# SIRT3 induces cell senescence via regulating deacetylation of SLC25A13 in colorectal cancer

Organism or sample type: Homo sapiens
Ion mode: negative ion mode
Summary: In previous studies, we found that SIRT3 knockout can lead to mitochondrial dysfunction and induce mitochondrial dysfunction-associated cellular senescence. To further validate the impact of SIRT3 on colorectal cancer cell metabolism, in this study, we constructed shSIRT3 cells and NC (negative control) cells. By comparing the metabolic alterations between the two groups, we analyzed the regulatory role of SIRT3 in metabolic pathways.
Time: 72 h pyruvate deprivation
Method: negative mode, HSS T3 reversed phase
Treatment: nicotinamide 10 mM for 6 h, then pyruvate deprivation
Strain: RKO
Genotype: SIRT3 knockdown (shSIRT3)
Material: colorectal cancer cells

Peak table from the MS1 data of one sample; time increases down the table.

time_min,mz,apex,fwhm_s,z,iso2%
11.63,660.228,1.6e5,4,-,-
11.63,531.271,1.6e5,32,-,-
11.63,177.076,1.6e5,34,-,-
11.63,845.532,1.5e5,12,-,-
11.65,580.284,1.4e6,6,1,-
11.65,536.297,1.1e6,20,1,-
11.65,584.227,9.5e5,6,1,-
11.65,459.260,9.4e5,6,1,-
11.65,850.557,6.7e5,80,-,-
11.65,979.597,6.2e5,4,1,-
11.65,253.216,4.1e5,12,-,-
11.65,518.248,3.9e5,4,-,-
11.65,271.190,3.3e5,4,-,-
11.65,496.266,3.1e5,33,-,-
11.65,328.212,2.7e5,4,-,-
11.65,723.514,1.9e5,13,-,-
11.65,173.045,1.7e5,16,-,-
11.65,596.355,1.7e5,9,-,-
11.65,732.516,1.6e5,33,-,-
11.65,89.510,1.5e5,18,-,-
11.67,751.528,8.6e5,66,-,-
11.67,598.306,3.9e5,104,-,-
11.67,367.157,3.6e5,15,-,-
11.67,283.190,2.4e5,48,-,-
11.67,550.253,2.0e5,4,-,-
11.67,874.487,1.7e5,32,-,-
11.67,596.389,1.5e5,9,-,-
11.67,149.023,1.5e5,15,-,-
11.68,474.261,1.8e6,10,1,-
11.68,562.313,1.6e6,11,1,-
11.68,582.302,1.3e6,6,1,-
11.68,586.313,7.0e5,6,1,-
11.68,746.550,6.1e5,60,-,-
11.68,467.284,3.7e5,5,-,-
11.68,267.232,1.8e5,12,-,-
11.68,437.266,1.6e5,15,-,-
11.70,314.196,3.0e5,4,-,-
11.70,243.195,2.8e5,11,-,-
11.70,451.300,2.6e5,27,-,-
11.70,117.054,1.5e5,18,-,-
11.72,239.128,1.9e6,5,-,-
11.72,195.137,7.7e5,4,-,-
11.72,825.545,5.1e5,68,-,-
11.72,285.206,3.6e5,7,-,-
11.72,789.544,3.6e5,73,-,-
11.72,780.563,2.9e5,80,-,-
11.72,721.483,2.2e5,38,-,-
11.73,313.237,8.4e5,20,-,-
11.73,481.311,5.0e5,14,-,-
11.73,814.557,1.7e5,77,-,-
11.73,813.542,1.5e5,12,-,-
11.75,526.313,5.0e5,7,1,-
11.75,273.091,3.6e5,4,-,-
11.75,146.044,1.7e5,10,-,-
11.75,289.067,1.6e5,35,-,-
11.78,480.308,1.9e6,14,-,-
11.78,269.130,7.9e5,92,-,-
11.78,478.328,7.6e5,19,1,-
11.78,518.248,7.1e5,5,1,-
11.78,550.186,6.5e5,5,1,-
11.78,550.349,3.1e5,15,-,-
11.78,592.359,2.9e5,14,-,-
11.78,550.313,2.5e5,10,-,-
11.78,269.175,1.7e5,5,-,-
11.78,314.241,1.7e5,13,-,-
11.78,100.924,1.5e5,8,-,-
11.80,408.250,1.0e6,5,-,-
11.80,404.149,2.1e5,23,-,-
11.81,266.102,8.2e5,5,-,-
11.81,746.494,6.5e5,60,-,-
11.81,311.222,6.4e5,10,-,-
11.81,438.261,5.2e5,4,-,-
11.81,215.164,4.0e5,7,-,-
11.81,525.337,2.9e5,20,-,-
11.83,265.180,5.8e5,4,-,-
11.83,656.318,4.0e5,5,-,-
11.83,337.237,2.5e5,5,-,-
11.83,127.038,1.6e5,12,-,-
11.85,84.949,1.7e6,55,-,-
11.85,259.096,1.2e6,5,1,-
11.85,592.263,2.1e5,8,-,-
11.86,528.286,9.5e5,6,1,30
11.86,610.243,9.0e5,7,1,-
11.86,1031.629,6.8e5,4,1,-
11.86,286.183,5.9e5,8,-,-
11.86,555.304,4.0e5,8,1,-
11.86,414.321,2.5e5,8,-,-
11.86,576.268,2.3e5,9,-,-
11.88,606.300,1.4e6,6,1,-
11.88,632.318,4.6e5,11,1,-
11.88,582.339,2.7e5,6,-,-
11.88,638.237,2.1e5,5,-,-
11.90,134.045,1.8e6,11,-,-
11.90,608.319,4.4e5,7,-,-
11.90,568.264,3.5e5,7,-,-
11.90,600.201,2.5e5,10,-,-
11.90,554.308,1.9e5,12,-,-
11.90,145.085,1.6e5,22,-,-
11.90,303.232,1.5e5,4,-,-
11.91,526.313,2.0e6,6,1,-
11.91,315.253,1.2e6,6,-,-
11.91,498.318,3.3e5,7,-,-
11.91,82.039,1.8e5,57,-,-
11.93,273.076,1.9e6,5,1,-
11.93,398.264,1.2e6,5,1,-
11.93,270.214,1.9e5,12,-,-
11.93,225.148,1.8e5,6,-,-
11.94,438.261,5.3e5,5,-,-
11.94,335.221,2.0e5,14,-,-
11.96,496.303,2.4e5,16,-,-
11.96,580.360,2.1e5,19,-,-
11.98,588.328,1.6e6,6,1,-
11.98,508.339,2.3e5,6,-,-
11.98,325.274,1.7e5,11,-,-
11.99,293.211,3.5e5,8,-,-
11.99,504.307,1.6e5,5,-,-
12.01,612.328,1.8e6,7,1,8
12.01,243.195,7.4e5,5,-,-
12.01,544.264,1.8e5,13,-,-
12.03,464.276,1.3e6,6,-,-
12.03,269.211,9.6e5,13,-,-
12.03,317.211,3.4e5,8,-,-
12.04,552.365,7.7e5,18,1,-
12.04,267.195,1.7e5,10,-,-
12.06,540.329,2.1e5,13,-,-
12.06,215.164,2.0e5,6,-,-
12.07,241.180,1.6e5,14,-,-
12.09,134.045,1.6e6,15,-,-
12.09,589.331,5.0e5,6,-,-
12.09,96.836,2.4e5,7,-,-
12.12,390.238,5.9e5,3,-,-
12.12,374.138,3.9e5,6,-,-
12.12,770.566,1.7e5,12,-,-
12.12,702.535,1.6e5,20,-,-
12.14,99.924,1.8e6,10,-,-
12.14,286.183,5.7e5,6,-,-
12.14,528.271,3.1e5,14,1,-
12.14,118.931,2.8e5,18,-,-
12.14,886.549,1.9e5,17,-,-
12.15,464.276,2.1e6,5,1,-
12.15,132.922,1.8e6,10,-,-
12.15,502.292,1.3e6,5,1,-
12.15,488.079,5.9e5,5,-,-
12.15,552.329,5.2e5,7,1,-
12.15,164.033,3.2e5,6,-,-
12.15,580.232,3.0e5,11,-,-
12.15,876.503,2.1e5,11,-,-
12.15,848.471,1.7e5,8,-,-
12.15,728.520,1.5e5,7,-,-
12.17,114.932,1.4e6,32,-,-
12.17,412.191,1.7e5,10,-,-
12.19,584.318,1.2e6,5,1,-
12.19,811.529,2.7e5,17,-,-
12.19,91.028,2.0e5,4,-,-
12.19,205.936,2.0e5,29,-,-
12.19,283.227,1.5e5,4,-,-
12.20,271.227,1.3e6,10,1,-
12.20,118.925,8.1e5,17,-,-
12.20,422.266,4.7e5,5,-,-
12.22,610.333,1.1e6,5,1,-
12.22,343.226,4.3e5,6,-,-
12.22,404.149,3.0e5,6,-,-
12.24,383.188,2.7e5,7,-,-
12.25,239.066,5.0e5,3,-,-
12.25,91.028,2.1e5,6,-,-
12.27,319.226,1.6e6,5,1,-
12.27,287.222,1.5e5,7,-,-
12.28,502.292,1.1e6,6,1,-
12.28,221.153,6.8e5,4,-,-
12.28,190.072,1.7e5,21,-,-
12.30,112.984,1.7e6,10,-,-
12.35,107.043,1.4e6,30,-,-
12.35,194.972,3.6e5,22,-,-
12.35,115.914,2.8e5,17,-,-
12.35,104.024,1.9e5,27,-,-
12.35,106.043,1.8e5,19,-,-
12.35,196.970,1.6e5,15,-,-
12.35,91.028,1.6e5,17,-,-
12.37,145.922,1.9e6,16,-,-
12.37,371.152,2.0e5,9,-,-
12.38,243.195,1.2e6,4,-,-
12.38,299.258,6.6e5,6,-,-
12.38,132.866,1.7e5,18,-,-
12.40,355.157,1.9e6,5,1,-
12.40,134.893,1.9e6,18,-,-
12.40,568.323,1.8e6,5,1,-
12.40,409.202,1.1e6,7,1,-
12.40,506.323,7.4e5,14,1,-
12.40,313.237,7.3e5,5,1,-
12.40,321.242,6.2e5,6,-,-
12.40,594.393,5.6e5,4,-,-
12.40,136.890,5.5e5,18,-,-
12.40,384.159,4.8e5,5,-,-
12.40,343.227,4.4e5,4,-,-
12.40,552.329,2.1e5,13,-,-
12.40,106.035,2.1e5,15,-,-
12.40,394.331,1.6e5,4,-,-
12.40,108.038,1.5e5,11,-,-
12.41,255.232,4.8e5,7,1,-
12.41,528.307,3.8e5,11,-,-
